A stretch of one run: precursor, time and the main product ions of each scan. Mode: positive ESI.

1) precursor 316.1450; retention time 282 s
120.080(6)
124.077(19)
149.059(17)
162.092(7)
180.104(100)
181.105(13)
196.066(8)
214.079(5)
218.072(5)
222.046(21)
224.057(4)
240.056(24)
241.057(7)
256.267(6)
258.065(15)
303.170(50)
304.171(9)
316.147(9)

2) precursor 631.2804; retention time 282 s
125.077(6)
136.928(6)
180.104(24)
222.042(8)
234.946(8)
236.055(12)
240.053(9)
254.070(10)
258.063(8)
303.178(16)
304.168(7)
329.121(21)
347.126(50)
348.126(17)
359.122(12)
365.138(53)
366.137(16)
369.125(8)
377.137(15)
382.120(8)
400.124(8)
401.134(14)
402.135(7)
452.184(6)
508.202(7)
629.279(8)
629.724(7)
631.278(100)

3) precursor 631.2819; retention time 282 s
154.989(3)
161.141(5)
178.058(4)
180.104(8)
214.989(4)
222.046(4)
240.054(8)
253.052(4)
254.073(9)
258.062(5)
273.166(5)
303.175(7)
305.178(4)
329.117(6)
343.106(4)
347.128(26)
360.120(5)
365.140(27)
383.144(5)
400.125(6)
401.133(6)
457.356(3)
468.451(4)
506.201(5)
509.164(3)
571.243(5)
629.268(4)
631.277(100)

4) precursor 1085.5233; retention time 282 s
116.071(7)
204.083(7)
237.946(7)
239.117(8)
329.115(14)
330.132(7)
343.156(8)
347.133(34)
348.134(15)
365.134(28)
366.140(10)
401.141(10)
452.194(10)
453.171(7)
507.206(9)
526.671(7)
568.202(10)
593.333(11)
594.342(10)
615.299(11)
620.643(9)
631.154(7)
631.282(100)
632.279(59)
650.223(10)
732.235(7)
963.017(7)
1003.464(7)

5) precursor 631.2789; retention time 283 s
113.973(11)
133.084(15)
149.104(10)
164.073(10)
180.104(14)
202.034(10)
213.169(11)
222.057(10)
231.978(11)
234.953(14)
240.052(18)
272.074(12)
302.100(10)
319.081(10)
329.119(16)
341.116(13)
347.128(33)
348.136(15)
357.272(12)
359.131(18)
365.111(14)
365.141(18)
401.133(11)
421.102(10)
430.210(12)
508.206(14)
524.210(16)
631.279(100)

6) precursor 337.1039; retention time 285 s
130.012(6)
162.088(4)
166.048(7)
172.120(5)
180.100(23)
181.108(13)
188.949(5)
195.071(4)
198.042(5)
210.102(5)
214.082(5)
222.042(12)
240.053(12)
242.074(8)
260.133(6)
267.043(4)
286.183(4)
289.825(5)
303.172(24)
313.194(5)
315.137(5)
316.148(8)
317.146(6)
318.681(4)
320.889(4)
329.126(8)
335.404(5)
337.105(100)

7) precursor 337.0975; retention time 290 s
115.088(27)
134.085(23)
136.942(29)
148.984(29)
155.073(23)
157.098(26)
160.053(28)
173.130(33)
175.958(21)
178.051(36)
179.104(47)
180.099(37)
222.042(24)
238.152(35)
241.060(21)
242.033(24)
242.072(22)
250.931(24)
257.036(30)
259.089(31)
278.141(29)
303.168(52)
304.175(23)
316.144(100)
319.278(35)
331.207(33)
331.862(22)
335.225(49)

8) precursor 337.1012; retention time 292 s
180.094(7)
181.104(10)
186.019(5)
203.063(6)
204.951(4)
205.064(5)
217.087(4)
220.126(6)
221.068(4)
240.050(5)
243.161(4)
247.146(4)
253.002(4)
255.848(4)
258.061(6)
259.181(6)
268.965(6)
271.086(5)
279.105(7)
286.124(4)
292.172(4)
293.911(4)
324.139(5)
331.221(5)
335.084(8)
335.131(5)
335.180(5)
337.105(100)

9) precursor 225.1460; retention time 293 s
83.085(5)
88.037(8)
100.993(10)
119.961(7)
125.094(8)
138.955(9)
159.957(7)
162.006(8)
164.153(7)
165.163(7)
178.111(7)
194.106(10)
194.956(9)
202.108(10)
202.956(7)
203.998(7)
208.182(8)
210.003(9)
225.146(100)

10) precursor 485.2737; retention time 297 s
84.958(7)
105.031(7)
107.083(6)
121.097(6)
131.086(8)
162.078(13)
162.113(100)
180.108(6)
189.149(6)
194.077(6)
206.923(6)
244.166(7)
261.033(6)
324.160(5)
343.177(8)
347.303(7)
352.028(8)
377.236(7)
424.320(7)
426.192(21)
427.201(6)
429.153(7)
447.990(6)
455.102(6)
464.275(6)
472.237(8)
474.154(7)
485.268(29)

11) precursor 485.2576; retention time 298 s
90.980(5)
103.038(9)
132.937(5)
149.023(5)
162.115(100)
163.114(4)
187.057(5)
241.149(5)
271.242(4)
303.172(8)
314.848(5)
320.882(4)
339.268(5)
346.095(5)
387.049(5)
426.197(14)
427.192(8)
428.078(8)
435.184(6)
438.232(5)
457.712(5)
462.673(5)
482.297(4)
483.386(4)

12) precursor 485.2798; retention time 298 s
133.104(5)
154.076(5)
162.113(100)
163.117(18)
169.101(5)
202.978(5)
248.117(4)
299.107(7)
336.878(6)
338.103(6)
347.133(4)
365.316(6)
394.961(6)
409.190(6)
410.199(6)
419.133(4)
422.685(5)
423.176(4)
426.133(5)
426.199(17)
432.913(5)
435.028(4)
436.065(5)
440.292(6)
445.121(5)
464.229(7)
469.334(4)
483.225(7)

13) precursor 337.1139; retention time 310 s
110.058(66)
111.116(72)
125.081(60)
133.064(51)
161.009(57)
175.149(49)
179.080(100)
180.090(49)
181.087(81)
205.064(66)
209.104(55)
212.065(47)
219.021(62)
230.856(38)
233.111(64)
242.132(68)
268.970(47)
284.167(47)
313.180(47)
315.026(51)
315.133(64)
317.111(45)
322.038(51)
324.139(60)
329.136(60)
329.195(43)
332.215(40)
333.965(40)

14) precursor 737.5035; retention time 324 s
126.025(2)
138.052(2)
139.077(2)
167.042(2)
184.075(3)
280.136(2)
284.291(2)
306.987(2)
326.090(2)
361.180(2)
417.171(2)
459.175(2)
483.482(2)
505.350(2)
521.214(2)
530.040(2)
579.179(2)
656.997(2)
657.048(2)
667.920(2)
675.314(2)
676.608(2)
701.214(3)
708.884(2)
725.061(3)
729.175(2)
735.421(2)
737.500(100)

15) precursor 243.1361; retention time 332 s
81.055(6)
85.029(9)
93.070(8)
131.088(6)
140.043(5)
144.990(10)
148.024(5)
154.000(6)
163.118(6)
170.096(7)
207.012(7)
213.943(7)
214.953(6)
216.103(9)
226.219(6)
228.132(6)
237.024(5)
238.096(7)
239.133(4)
243.135(100)

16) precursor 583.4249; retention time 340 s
293.185(11)
311.190(53)
312.192(8)
315.188(5)
329.202(100)
330.205(20)
347.209(47)
348.214(13)
583.426(100)

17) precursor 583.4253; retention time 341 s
85.093(3)
89.983(4)
163.074(3)
164.920(7)
165.167(5)
192.915(4)
204.087(3)
255.109(3)
259.125(4)
293.178(17)
297.177(4)
311.188(56)
312.193(19)
313.136(4)
323.233(3)
329.202(73)
330.202(10)
347.214(39)
348.213(13)
409.129(3)
541.532(3)
561.825(3)
564.368(3)
568.328(4)
581.284(5)
583.425(100)

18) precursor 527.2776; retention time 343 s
106.051(18)
123.042(6)
142.917(8)
142.938(100)
143.945(10)
144.934(8)
160.947(21)
184.075(8)
260.055(7)
318.005(7)
325.096(11)
328.154(10)
339.281(7)
341.306(58)
342.311(12)
367.338(8)
387.200(7)
419.010(8)
421.261(11)
431.209(8)
443.035(7)
454.207(9)
455.924(8)
476.195(7)
487.511(10)
524.368(14)
525.379(8)
527.284(30)

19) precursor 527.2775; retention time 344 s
85.028(5)
86.095(5)
106.050(5)
142.023(6)
142.939(100)
144.944(5)
160.942(5)
184.072(8)
193.996(5)
245.172(6)
260.059(5)
305.802(5)
337.115(5)
341.300(12)
343.311(8)
421.265(5)
504.100(4)
508.309(7)
524.367(5)
527.280(23)

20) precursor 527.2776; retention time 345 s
106.041(5)
107.073(6)
117.072(6)
142.939(100)
160.935(7)
160.950(8)
160.965(7)
182.994(5)
184.075(15)
232.117(4)
330.033(4)
341.304(20)
341.340(5)
407.183(4)
431.972(5)
443.221(4)
477.995(4)
496.905(4)
525.374(13)
525.774(4)
527.280(14)

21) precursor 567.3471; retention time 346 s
79.056(10)
142.939(100)
160.946(16)
165.997(10)
215.961(9)
216.026(12)
222.056(16)
223.062(10)
238.162(8)
243.210(9)
250.987(11)
253.197(8)
285.095(14)
311.273(8)
318.294(8)
352.027(9)
405.231(9)
408.942(10)
461.992(8)
499.975(12)
500.933(10)
527.275(79)
528.287(15)
534.006(12)
545.285(12)
547.316(11)
549.339(45)
550.330(22)

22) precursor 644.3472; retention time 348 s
136.921(26)
154.933(37)
172.943(32)
190.954(24)
195.960(13)
208.967(17)
213.971(21)
222.879(8)
477.258(7)
521.260(22)
539.277(79)
540.268(25)
541.281(11)
557.281(100)
558.293(17)
559.269(7)
559.304(9)
562.294(6)
575.288(11)
580.299(13)
581.294(12)
593.297(12)
595.294(7)
598.311(24)
600.333(9)
616.321(25)
617.307(7)
621.322(18)

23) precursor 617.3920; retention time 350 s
141.988(7)
184.968(7)
190.125(7)
229.920(8)
243.943(14)
267.942(16)
269.943(18)
270.000(10)
274.934(12)
277.097(8)
285.951(8)
288.939(8)
290.933(10)
302.307(7)
311.944(8)
316.928(8)
331.951(9)
351.962(7)
352.951(7)
392.006(7)
393.968(13)
455.979(12)
476.001(11)
477.993(12)
540.004(9)
558.010(10)
614.349(7)
617.386(100)

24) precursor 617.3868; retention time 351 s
168.002(3)
176.141(2)
183.952(2)
204.970(2)
211.932(3)
245.936(3)
247.933(2)
248.918(3)
265.947(2)
277.092(17)
278.093(4)
287.944(2)
289.946(3)
290.925(3)
331.954(3)
351.970(3)
393.966(6)
415.972(4)
475.996(3)
477.991(7)
525.341(6)
540.006(11)
541.003(3)
557.276(4)
558.029(4)
578.305(2)
598.316(2)
617.386(100)

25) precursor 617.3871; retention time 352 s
164.959(3)
186.985(3)
204.969(5)
232.929(3)
234.949(3)
241.948(4)
245.937(7)
246.918(3)
248.914(3)
252.936(4)
277.091(17)
289.945(6)
309.946(4)
310.015(3)
329.955(4)
337.105(3)
360.190(4)
375.442(3)
393.970(4)
475.982(5)
477.997(8)
525.335(10)
526.326(5)
539.275(4)
540.001(4)
558.015(6)
585.682(3)
617.389(100)

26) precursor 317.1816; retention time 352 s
100.990(4)
106.030(6)
112.998(5)
131.002(13)
139.034(5)
149.061(22)
156.037(19)
161.098(5)
169.051(4)
170.999(4)
183.138(6)
184.052(100)
206.005(4)
215.091(4)
257.073(4)
268.305(7)
271.161(13)
277.220(4)
283.059(6)
283.856(5)
298.310(10)

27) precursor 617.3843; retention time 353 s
172.949(23)
204.973(51)
212.918(21)
229.929(21)
241.946(15)
243.944(15)
245.944(17)
246.923(15)
247.932(21)
252.932(23)
265.944(17)
267.943(18)
271.939(14)
287.950(30)
333.954(23)
391.982(18)
393.967(24)
394.066(14)
410.192(14)
413.970(17)
455.990(56)
475.999(23)
525.337(25)
539.267(17)
540.006(63)
558.006(17)
597.788(15)
617.387(100)

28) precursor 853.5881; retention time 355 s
83.086(5)
86.095(5)
166.089(8)
303.955(4)
327.847(4)
337.209(5)
348.252(5)
355.204(5)
455.240(10)
460.204(5)
467.994(8)
482.777(8)
515.520(6)
525.254(4)
563.330(4)
603.210(7)
609.024(5)
623.038(6)
690.040(6)
690.487(7)
746.135(5)
789.637(5)
833.010(5)
847.534(5)
849.427(5)
851.491(4)
852.087(6)
853.590(100)

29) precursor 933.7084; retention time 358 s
243.092(5)
261.102(6)
319.197(9)
337.207(48)
338.211(10)
343.223(8)
355.217(98)
356.220(19)
373.227(9)
635.457(100)
636.461(34)
637.462(7)

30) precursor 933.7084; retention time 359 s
243.094(6)
261.104(9)
319.197(5)
337.207(38)
338.207(7)
343.222(11)
355.217(93)
356.219(18)
373.230(9)
635.459(100)
636.459(40)
637.462(15)

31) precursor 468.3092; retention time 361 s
85.027(7)
95.084(7)
96.091(5)
101.061(4)
123.006(4)
136.933(5)
139.115(5)
149.015(3)
156.041(7)
169.013(3)
177.117(3)
209.023(5)
230.074(9)
313.275(56)
314.279(13)
319.207(4)
321.115(4)
326.735(4)
327.297(5)
332.663(3)
353.222(3)
367.024(4)
374.233(5)
431.244(4)
448.324(6)
450.310(8)
466.314(8)
468.316(100)

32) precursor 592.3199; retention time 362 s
180.102(42)
181.105(5)
212.128(4)
273.162(10)
299.139(19)
301.085(5)
301.156(100)
302.158(23)
303.171(28)
304.176(13)
343.166(20)
466.235(10)
592.322(14)

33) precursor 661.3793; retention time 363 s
90.976(8)
118.092(11)
136.062(8)
149.085(12)
173.013(9)
181.042(9)
188.108(8)
194.875(8)
212.941(7)
229.161(8)
258.136(11)
266.868(11)
301.117(10)
303.169(11)
308.194(9)
317.210(9)
327.875(8)
341.296(9)
468.035(7)
475.206(8)
524.282(10)
574.093(8)
578.103(10)
579.803(12)
596.615(9)
618.618(9)
629.221(8)
661.376(100)

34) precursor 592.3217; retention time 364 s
124.078(5)
180.102(36)
299.140(14)
300.143(7)
301.156(100)
302.159(11)
303.171(32)
304.174(8)
343.170(18)
466.235(10)
590.306(5)
592.321(11)

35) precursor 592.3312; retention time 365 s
180.102(36)
241.130(5)
273.163(5)
299.139(11)
301.156(100)
302.158(21)
303.172(45)
304.168(4)
343.169(10)
344.165(5)
466.233(16)
592.322(11)

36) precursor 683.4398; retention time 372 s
84.079(6)
86.106(6)
115.076(9)
166.084(9)
180.100(6)
210.131(14)
220.939(11)
228.976(6)
265.115(8)
268.267(9)
280.035(8)
303.170(8)
306.133(7)
341.307(6)
376.265(10)
418.988(11)
463.229(15)
468.171(6)
472.280(6)
509.447(6)
553.171(11)
574.423(11)
597.331(10)
598.361(8)
640.269(7)
640.563(8)
680.297(7)
683.433(100)

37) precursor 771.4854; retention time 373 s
139.074(9)
180.111(8)
220.015(7)
261.008(6)
293.183(7)
309.100(6)
316.188(7)
372.181(7)
379.248(6)
386.989(5)
419.022(7)
438.129(5)
440.169(7)
476.254(6)
511.971(9)
553.247(10)
557.717(7)
573.192(6)
593.378(5)
615.538(6)
617.287(6)
686.404(5)
687.379(11)
710.302(6)
767.518(6)
768.544(7)
769.265(6)
771.490(100)

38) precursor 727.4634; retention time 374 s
146.053(3)
170.090(3)
185.073(5)
215.088(3)
244.131(4)
271.153(8)
287.123(3)
290.931(3)
291.219(2)
292.230(5)
311.190(3)
404.212(4)
435.222(3)
470.180(3)
506.098(2)
513.334(3)
526.633(3)
637.319(4)
641.196(4)
641.356(4)
657.208(2)
665.244(2)
669.695(3)
693.509(4)
723.282(2)
725.279(4)
725.632(3)
727.462(100)

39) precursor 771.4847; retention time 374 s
85.096(5)
175.117(4)
185.131(3)
214.121(3)
219.112(4)
291.236(4)
320.816(4)
332.011(3)
368.287(4)
419.189(7)
463.226(4)
495.964(4)
507.270(6)
594.820(3)
597.228(4)
608.243(4)
610.063(4)
679.589(4)
685.372(6)
693.099(4)
695.759(5)
697.442(3)
727.494(4)
728.194(3)
737.109(3)
749.849(5)
762.563(4)
771.487(100)

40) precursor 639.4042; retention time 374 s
158.877(3)
210.963(3)
215.093(3)
224.068(3)
236.142(3)
252.015(3)
287.146(5)
288.145(3)
315.227(3)
337.104(2)
339.287(4)
365.140(3)
374.199(3)
422.195(2)
428.364(3)
457.693(3)
518.177(3)
553.297(10)
554.314(4)
573.485(4)
579.338(4)
593.259(2)
604.063(4)
621.627(2)
622.251(3)
629.402(3)
637.365(2)
639.408(100)

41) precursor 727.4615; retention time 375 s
81.055(4)
87.043(4)
131.075(2)
162.083(4)
179.005(2)
196.086(3)
214.165(3)
257.022(3)
286.260(3)
308.112(4)
339.143(3)
353.193(3)
361.187(3)
463.257(3)
465.451(3)
468.200(3)
482.234(3)
525.193(3)
525.781(3)
582.809(3)
601.985(4)
642.354(3)
669.386(3)
689.400(3)
705.149(3)
720.840(3)
723.460(3)
727.463(100)

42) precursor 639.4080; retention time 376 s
124.093(1)
156.076(2)
187.020(2)
199.096(1)
215.089(2)
288.085(1)
319.123(1)
332.176(1)
337.107(1)
339.213(1)
341.298(1)
369.195(2)
375.199(1)
393.931(1)
471.565(2)
509.171(1)
511.055(1)
542.224(1)
545.211(1)
588.016(1)
595.802(1)
601.312(2)
605.513(1)
615.076(1)
619.417(2)
632.849(1)
636.318(1)
639.410(100)

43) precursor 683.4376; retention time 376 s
107.083(4)
163.065(2)
164.939(3)
191.019(3)
207.066(3)
216.100(2)
280.975(2)
288.143(3)
303.188(2)
315.878(3)
317.222(3)
331.170(4)
359.316(3)
392.136(3)
413.026(3)
429.318(3)
455.488(2)
463.253(3)
510.995(2)
531.217(3)
559.000(3)
582.137(3)
587.331(3)
597.329(2)
616.557(4)
646.054(5)
681.424(3)
683.435(100)

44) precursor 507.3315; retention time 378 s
142.062(3)
149.133(1)
159.094(1)
183.065(1)
183.100(1)
184.062(1)
209.081(2)
211.039(1)
228.080(1)
237.092(1)
266.292(1)
269.147(1)
325.282(1)
337.280(1)
338.350(1)
339.214(1)
343.242(1)
356.423(2)
356.671(1)
358.332(1)
359.127(1)
367.263(1)
381.180(2)
398.100(1)
421.217(3)
422.231(2)
423.222(1)
507.330(100)

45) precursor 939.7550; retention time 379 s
321.212(11)
339.222(48)
340.226(9)
345.239(15)
357.233(52)
358.237(9)
375.243(20)
639.489(100)
640.492(42)
641.493(9)

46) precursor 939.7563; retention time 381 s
321.213(9)
339.223(40)
340.226(8)
345.241(13)
357.234(43)
358.237(10)
375.244(21)
639.490(100)
640.493(41)
641.496(9)

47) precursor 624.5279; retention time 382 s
323.258(100)
324.261(20)
622.031(17)

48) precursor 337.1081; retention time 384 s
141.045(42)
144.944(61)
152.028(68)
157.102(53)
172.080(58)
177.042(100)
184.992(45)
190.962(45)
198.967(71)
203.955(53)
241.004(55)
258.072(50)
268.118(55)
287.241(50)
289.131(84)
293.173(47)
307.125(53)
317.242(66)
321.210(82)

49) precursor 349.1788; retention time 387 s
135.111(6)
147.046(6)
166.087(7)
205.061(7)
215.947(8)
217.078(5)
244.067(8)
246.033(5)
253.116(6)
271.934(6)
283.173(9)
292.234(5)
329.271(5)
333.231(8)
346.883(8)
347.264(13)
347.334(6)
349.179(100)

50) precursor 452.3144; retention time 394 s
119.035(8)
120.079(7)
125.099(10)
126.090(8)
132.070(7)
154.988(7)
189.128(8)
191.182(7)
207.141(9)
208.092(7)
229.149(7)
251.982(7)
266.044(10)
280.290(6)
280.330(9)
284.918(8)
296.305(11)
313.277(32)
321.049(8)
324.993(7)
404.276(7)
411.296(7)
413.288(10)
434.302(10)
435.323(11)
436.281(15)
450.293(23)
452.320(100)

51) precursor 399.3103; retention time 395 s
85.032(38)
124.089(14)
133.064(10)
134.062(11)
156.135(10)
162.989(11)
189.969(11)
196.061(9)
209.960(8)
211.119(8)
232.925(11)
249.224(12)
252.114(8)
254.929(11)
290.953(16)
297.329(9)
339.000(9)
339.175(7)
355.224(8)
356.362(9)
357.201(11)
367.165(10)
375.239(9)
380.284(22)
380.347(8)
396.306(9)
399.314(100)

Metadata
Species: Homo sapiens
Instrument: impact
Run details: extract: ethanol-water (9:1); clinical group: healthy; method: C18 reverse phase, ESI positive, Maxis Impact HD; material: feces; time: day 6
Title: Malawi Legume Study
